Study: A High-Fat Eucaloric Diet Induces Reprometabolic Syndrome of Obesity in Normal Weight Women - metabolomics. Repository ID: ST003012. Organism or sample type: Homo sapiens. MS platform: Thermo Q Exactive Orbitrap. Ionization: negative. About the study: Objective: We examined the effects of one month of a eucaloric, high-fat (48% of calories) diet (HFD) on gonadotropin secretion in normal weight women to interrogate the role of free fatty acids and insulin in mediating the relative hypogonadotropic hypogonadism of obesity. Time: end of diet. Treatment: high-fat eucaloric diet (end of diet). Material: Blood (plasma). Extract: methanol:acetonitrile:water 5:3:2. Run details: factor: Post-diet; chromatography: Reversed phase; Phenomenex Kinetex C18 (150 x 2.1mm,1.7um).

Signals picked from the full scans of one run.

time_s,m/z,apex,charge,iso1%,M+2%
128,419.284,5.7e5,1,25,-
128,802.562,5.3e5,-,-,-
128,473.219,5.3e5,-,-,-
129,106.040,1.3e7,-,-,-
129,169.123,1.9e6,1,11,-
129,194.082,6.2e5,1,11,-
130,157.122,1.1e7,1,10,-
130,116.927,9.4e6,-,-,-
130,365.165,6.7e6,1,21,-
130,411.170,2.0e6,1,26,9
130,503.163,6.4e5,-,-,-
130,489.148,6.1e5,1,32,-
132,313.079,3.8e6,-,-,-
132,314.078,7.6e5,-,-,-
132,315.076,4.7e5,1,14,-
132,195.139,6.8e5,1,14,-
132,866.591,4.6e5,-,-,-
133,311.223,7.3e5,1,22,-
133,353.200,5.9e5,-,-,-
133,183.138,1.5e6,1,13,-
134,391.288,7.7e5,1,25,-
134,306.201,5.0e5,-,-,-
134,171.138,8.2e6,1,11,-
135,106.040,1.6e7,-,-,-
135,83.024,5.9e6,-,-,-
135,389.275,4.7e5,-,-,-
136,351.203,9.5e6,1,19,2
136,365.219,6.6e6,-,-,-
136,425.186,1.4e6,1,28,10
136,305.198,3.6e6,-,-,-
136,269.213,6.1e5,1,15,-
137,366.222,1.3e6,1,9,7
137,403.289,6.0e5,1,28,-
138,165.040,3.8e6,1,4,6
138,197.154,7.9e5,1,14,-
139,106.040,2.6e7,-,-,-
139,83.024,6.4e6,-,-,-
139,118.040,1.4e6,-,-,-
139,185.154,1.1e6,1,10,-
140,223.170,7.5e5,1,15,-
141,205.159,3.9e6,1,13,-
141,250.145,4.7e5,-,-,-
142,365.270,6.6e5,-,-,-
143,83.024,5.2e6,-,-,-
143,211.170,6.8e5,-,-,-
144,199.170,8.4e6,1,13,-
144,443.243,9.6e5,-,-,-
144,469.285,8.1e5,1,27,-
145,467.287,1.3e7,-,-,-
145,297.244,5.0e5,1,16,-
146,116.927,1.1e7,-,-,-
146,454.274,2.1e6,-,-,-
146,83.024,6.6e6,-,-,-
146,225.186,2.9e6,1,15,-
146,109.039,2.4e6,-,-,-
147,453.272,8.0e6,-,-,-
147,468.289,4.0e6,-,-,-
147,407.266,2.2e6,1,26,5
147,470.262,1.1e6,-,-,-
147,239.060,1.0e6,-,-,-
148,301.218,7.7e5,1,27,-
149,251.202,5.8e5,1,18,-
150,106.040,2.9e7,-,-,-
150,83.024,6.4e6,-,-,-
150,120.055,2.1e6,-,-,-
150,124.050,1.9e6,-,-,-
150,118.040,1.8e6,-,-,-
150,92.024,1.8e6,-,-,-
150,91.029,1.8e6,-,-,-
150,134.071,6.5e5,-,-,-
150,135.066,5.6e5,-,-,-
150,185.083,4.9e5,-,-,-
150,212.094,4.9e5,-,-,-
150,90.008,4.8e5,-,-,-
150,188.094,4.7e5,-,-,-
150,96.055,4.7e5,-,-,-
151,695.313,3.4e6,1,37,8
151,681.297,1.8e6,1,36,9
151,213.186,8.7e5,1,17,-
151,105.044,5.6e5,-,-,-
152,277.217,1.6e7,1,18,2
152,607.514,4.6e5,1,42,-
152,327.233,4.5e6,1,25,3
155,83.024,8.1e6,-,-,-
156,106.040,2.3e7,-,-,-
157,83.024,7.2e6,-,-,-
157,303.233,1.6e7,1,22,2
157,633.529,5.7e5,1,46,-
158,227.202,2.3e7,1,15,1
158,557.498,1.0e6,1,40,9
159,329.249,1.7e6,1,24,-
160,106.040,2.9e7,-,-,-
160,253.217,3.5e7,1,18,1
160,583.514,1.5e6,1,44,6
160,299.223,6.8e5,1,22,-
160,321.205,5.7e5,1,20,-
162,117.927,2.7e6,-,-,-
162,106.040,2.2e7,-,-,-
162,114.933,1.2e6,-,-,-
163,279.233,2.0e8,1,19,2
163,325.239,4.1e6,1,17,2
163,559.474,2.9e6,1,42,10
163,375.221,1.7e6,1,17,-
163,329.249,1.2e6,1,23,-
163,687.507,1.1e6,1,45,17
163,118.926,7.7e5,-,-,-
163,361.237,7.6e5,1,19,-
163,69.808,6.2e5,-,-,-
163,134.893,5.4e5,-,-,-
163,116.927,2.5e7,-,-,-
163,609.529,6.2e6,1,44,10
163,347.221,1.3e6,1,24,-
163,365.265,7.7e5,1,20,-
163,581.456,7.6e5,1,44,-
164,106.040,3.6e7,-,-,-
164,83.024,7.1e6,-,-,-
164,145.051,3.5e6,-,-,-
164,109.039,2.8e6,-,-,-
164,120.055,2.2e6,-,-,-
164,92.024,2.0e6,1,5,-
164,445.333,1.4e6,1,32,-
164,138.066,9.2e5,-,-,-
164,146.071,8.3e5,-,-,-
164,90.008,4.8e5,-,-,-
164,367.264,6.9e5,1,23,-
166,106.040,3.4e7,-,-,-
167,83.024,7.9e6,-,-,-
167,305.249,2.2e6,1,22,-
168,241.217,5.1e6,1,17,2
168,116.927,3.7e7,-,-,-
168,519.391,1.8e6,1,36,-
168,375.294,2.4e7,1,23,3
168,391.306,1.0e6,-,-,-
168,112.984,7.9e5,-,-,-
169,267.233,3.7e6,1,18,-
170,415.307,4.9e5,1,24,-
171,106.040,4.2e7,-,-,-
171,83.024,8.4e6,-,-,-
172,331.265,2.2e6,1,20,-
172,537.417,6.4e5,1,33,-
173,131.035,2.5e6,-,-,-
173,118.040,2.1e6,-,-,-
173,150.066,1.0e6,-,-,-
173,534.410,5.6e5,-,-,-
173,253.217,5.4e5,1,18,-
174,389.310,4.4e7,1,24,3
175,467.375,8.8e5,1,28,-
176,533.407,1.5e6,-,-,-
176,100.998,1.2e6,-,-,-
177,114.933,2.8e6,-,-,-
178,83.024,1.0e7,-,-,-
179,116.927,7.9e7,-,-,-
179,585.529,1.6e7,1,42,9
179,351.221,4.4e6,1,18,3
179,118.926,2.3e6,-,-,-
179,311.169,1.4e6,1,20,-
179,533.456,9.5e5,1,30,-
179,726.545,9.3e5,1,50,16
179,65.060,7.5e5,-,-,-
179,118.931,7.2e5,-,-,-
179,339.200,6.7e5,-,-,-
179,539.432,6.2e5,1,40,-
179,729.626,6.1e5,1,65,24
179,323.221,5.9e5,1,20,-
179,417.341,4.6e5,1,36,-
179,255.233,2.8e8,1,17,1
179,511.474,7.4e6,1,36,6
179,301.239,6.5e6,1,17,2
179,315.254,7.9e5,1,20,16
179,337.237,6.1e5,1,23,-
179,120.055,2.0e6,-,-,-
180,92.024,2.0e6,-,-,-
180,537.489,3.4e6,1,44,7
180,90.008,8.2e5,-,-,-
180,100.998,1.1e6,-,-,-
180,115.014,4.6e5,-,-,-
181,281.249,3.2e8,1,20,2
181,563.505,1.3e7,1,40,8
181,377.237,3.4e6,1,21,4
181,118.040,2.2e6,-,-,-
181,118.926,1.8e6,-,-,-
181,122.035,1.4e6,-,-,-
181,70.312,1.0e6,-,-,-
181,239.105,6.1e5,-,-,-
181,282.236,4.5e5,-,-,-
181,611.545,1.5e7,1,45,11
181,83.024,1.0e7,-,-,-
181,327.255,8.0e6,1,21,3
181,325.185,1.2e6,-,-,-
181,585.488,1.0e6,1,38,-
181,67.950,7.4e5,-,-,-
181,755.642,7.4e5,1,67,26
181,116.923,5.2e5,-,-,-
181,349.237,4.9e5,1,23,-
181,341.270,4.9e5,1,24,28
181,80.024,4.9e5,-,-,-
181,363.252,4.7e5,-,-,-
183,116.924,4.6e5,-,-,-
184,106.040,4.9e7,-,-,-
184,83.024,1.1e7,-,-,-
184,307.265,2.7e6,1,20,-
184,122.035,1.5e6,-,-,-
185,115.014,6.0e5,-,-,-
185,100.998,1.2e6,-,-,-
185,90.008,1.0e6,-,-,-
185,121.028,9.5e5,-,-,-
185,141.016,7.8e5,-,-,-
185,116.923,4.5e5,-,-,-
185,533.352,6.2e5,1,41,-
188,83.024,1.1e7,-,-,-
188,269.249,2.5e6,1,19,-
189,121.028,8.5e5,-,-,-
189,171.067,2.1e6,-,-,-
189,124.050,2.1e6,-,-,-
189,136.050,1.3e6,-,-,-
189,161.082,8.8e5,-,-,-
189,202.073,5.5e5,-,-,-
189,185.083,5.0e5,-,-,-
190,106.040,5.5e7,-,-,-
190,135.066,6.6e5,-,-,-
190,132.056,3.3e6,-,-,-
190,147.067,2.4e6,-,-,-
190,186.078,2.2e6,-,-,-
190,159.067,1.9e6,-,-,-
190,198.078,1.4e6,-,-,-
190,225.089,1.2e6,1,11,-
190,148.051,1.2e6,-,-,-
190,144.056,9.8e5,-,-,-
190,173.082,8.8e5,1,12,-
190,252.100,8.7e5,-,-,-
190,200.094,8.7e5,1,12,-
190,205.073,7.9e5,-,-,-
190,174.078,7.2e5,-,-,-
190,210.078,6.6e5,-,-,-
190,237.089,6.4e5,-,-,-
190,188.094,6.0e5,-,-,-
190,212.094,5.9e5,-,-,-
190,177.077,5.9e5,-,-,-
190,187.073,5.6e5,-,-,-
190,227.105,5.5e5,-,-,-
190,196.062,5.2e5,-,-,-
190,162.066,5.1e5,-,-,-
190,183.067,4.9e5,-,-,-
190,239.105,4.8e5,-,-,-
191,189.078,4.8e5,-,-,-
192,106.040,5.6e7,-,-,-
193,83.024,1.2e7,-,-,-
193,269.249,4.6e6,1,20,2
193,121.028,6.6e5,-,-,-
194,295.265,5.5e5,1,19,-
194,160.062,5.3e5,-,-,-
196,83.024,1.2e7,-,-,-
196,106.040,6.0e7,-,-,-
201,83.024,1.2e7,-,-,-
203,106.040,4.9e7,-,-,-
204,107.035,8.7e6,-,-,-
206,92.024,3.0e6,-,-,-
207,106.040,7.9e7,1,6,-
207,83.024,1.4e7,1,3,-
207,133.051,4.5e6,1,8,-
207,130.040,4.0e6,1,8,-
207,92.024,3.8e6,-,-,-
207,118.040,2.8e6,-,-,-
207,120.055,2.8e6,-,-,-
207,157.051,2.7e6,-,-,-
207,121.051,2.5e6,-,-,-
207,122.035,2.3e6,1,6,-
207,99.019,2.0e6,-,-,-
207,90.008,2.0e6,1,4,-
207,91.029,1.9e6,-,-,-
207,163.062,1.8e6,-,-,-
207,100.998,1.7e6,-,-,-
207,134.035,1.7e6,1,9,-
207,108.019,1.6e6,-,-,-
207,65.013,1.1e6,1,7,-
207,104.024,9.9e5,-,-,-
207,93.008,9.5e5,-,-,-
207,107.024,9.3e5,-,-,-
207,149.046,8.7e5,-,-,-
207,69.008,8.4e5,-,-,-
207,124.014,7.9e5,-,-,-
207,175.062,7.4e5,-,-,-
207,115.014,7.3e5,-,-,-
207,211.073,6.7e5,-,-,-
207,82.040,6.4e5,-,-,-
207,95.024,6.3e5,-,-,-
207,66.008,5.7e5,-,-,-
207,105.044,5.7e5,1,12,-
207,119.035,5.7e5,-,-,-
207,97.003,5.3e5,-,-,-
207,111.019,5.0e5,-,-,-
207,80.024,4.8e5,-,-,-
207,94.003,4.7e5,-,-,-
207,188.057,4.7e5,-,-,-
207,96.055,4.6e5,-,-,-
207,173.046,4.6e5,-,-,-
207,108.055,4.6e5,-,-,-
209,283.264,4.8e7,1,19,2
209,329.270,1.7e6,1,21,-
209,613.560,1.0e6,1,44,10
209,567.536,9.6e5,1,36,-
209,379.253,6.8e5,1,27,-
211,83.024,1.1e7,-,-,-
211,309.280,1.4e6,1,25,-
213,106.040,6.9e7,-,-,-
213,83.024,1.2e7,-,-,-
213,161.046,7.0e5,-,-,-
213,199.073,5.6e5,-,-,-
214,116.927,4.4e7,-,-,-
214,83.024,1.2e7,-,-,-
214,134.059,7.1e5,-,-,-
215,213.089,1.3e6,-,-,-
215,83.024,1.2e7,-,-,-
217,184.062,8.7e5,-,-,-
217,169.051,4.6e5,-,-,-
219,120.019,9.3e5,-,-,-
219,159.030,5.0e5,-,-,-
219,170.046,5.0e5,-,-,-
219,118.003,4.6e5,-,-,-
220,147.030,1.3e6,-,-,-
220,124.014,1.0e6,-,-,-
221,117.019,7.8e5,-,-,-
221,106.040,8.2e7,-,-,-
221,107.035,8.9e6,-,-,-
221,172.062,2.3e6,-,-,-
221,143.035,6.5e5,-,-,-
223,83.024,1.3e7,-,-,-
223,107.035,1.1e7,1,5,-
223,145.051,7.5e6,1,8,1
223,131.035,5.6e6,1,6,-
223,116.024,1.4e6,-,-,-
223,158.046,1.0e6,-,-,-
223,82.028,8.0e5,-,-,-
223,146.035,7.3e5,-,-,-
223,135.030,6.9e5,-,-,-
223,155.035,6.6e5,-,-,-
223,146.046,5.9e5,-,-,-
223,148.062,5.8e5,-,-,-
224,158.938,3.7e6,-,-,-
224,99.924,5.8e5,-,-,-
225,116.927,8.0e7,1,0,3
225,117.927,9.3e6,1,8,-
225,114.933,4.1e6,-,-,-
225,346.993,4.7e5,-,-,-
225,83.024,8.9e6,-,-,-
225,109.039,2.9e6,-,-,-
225,110.035,1.4e6,-,-,-
225,123.055,9.3e5,1,6,-
226,840.577,1.6e6,1,59,20
226,864.577,8.8e5,1,52,-
226,816.577,7.4e5,1,46,-
226,726.545,6.0e5,1,49,-
226,519.391,8.7e5,1,38,-
227,112.984,5.0e6,1,2,1
227,826.562,2.3e6,1,48,21
227,850.562,1.1e6,1,56,-
227,802.562,9.8e5,1,49,-
227,184.915,5.9e5,-,-,-
227,852.576,5.8e5,1,52,17
227,778.561,5.4e5,1,45,12
227,128.034,2.2e6,-,-,-
227,100.932,2.2e6,-,-,-
227,144.922,1.4e6,-,-,-
227,115.919,7.8e5,-,-,-
227,87.007,6.0e5,-,-,-
228,343.995,1.4e6,1,11,-
228,141.016,4.0e6,1,4,-
228,127.000,2.8e6,1,3,-
228,121.028,1.3e6,-,-,-
228,88.003,9.2e5,-,-,-
228,568.363,7.1e5,1,35,6
229,580.363,9.6e5,1,31,-
229,566.347,8.2e5,1,28,-
230,194.905,2.7e6,-,-,-
230,173.104,1.1e6,1,7,-
230,135.970,6.0e5,-,-,-
230,83.024,3.5e6,-,-,-
230,582.379,7.6e5,1,31,7
231,119.034,4.7e5,-,-,-
231,145.097,8.8e5,1,6,-
232,235.974,9.6e5,1,7,-
232,554.347,8.0e5,1,31,7
232,389.310,7.0e5,1,21,-
232,91.029,1.3e6,1,7,-
233,540.331,6.0e5,-,-,-
235,196.901,1.2e6,-,-,-
235,234.976,1.2e6,-,-,-
235,201.025,1.1e6,1,12,16
235,187.009,9.6e5,-,-,-
235,236.971,4.8e5,-,-,-
238,116.927,2.8e7,-,-,-
238,172.993,6.9e5,-,-,-
238,217.003,4.5e5,1,7,-
239,106.040,6.5e6,-,-,-
239,83.024,4.6e6,-,-,-
239,89.023,1.7e6,1,4,-
239,91.029,1.4e6,-,-,-
242,106.040,6.7e6,-,-,-
242,83.024,5.3e6,-,-,-
242,134.893,2.2e6,-,-,-
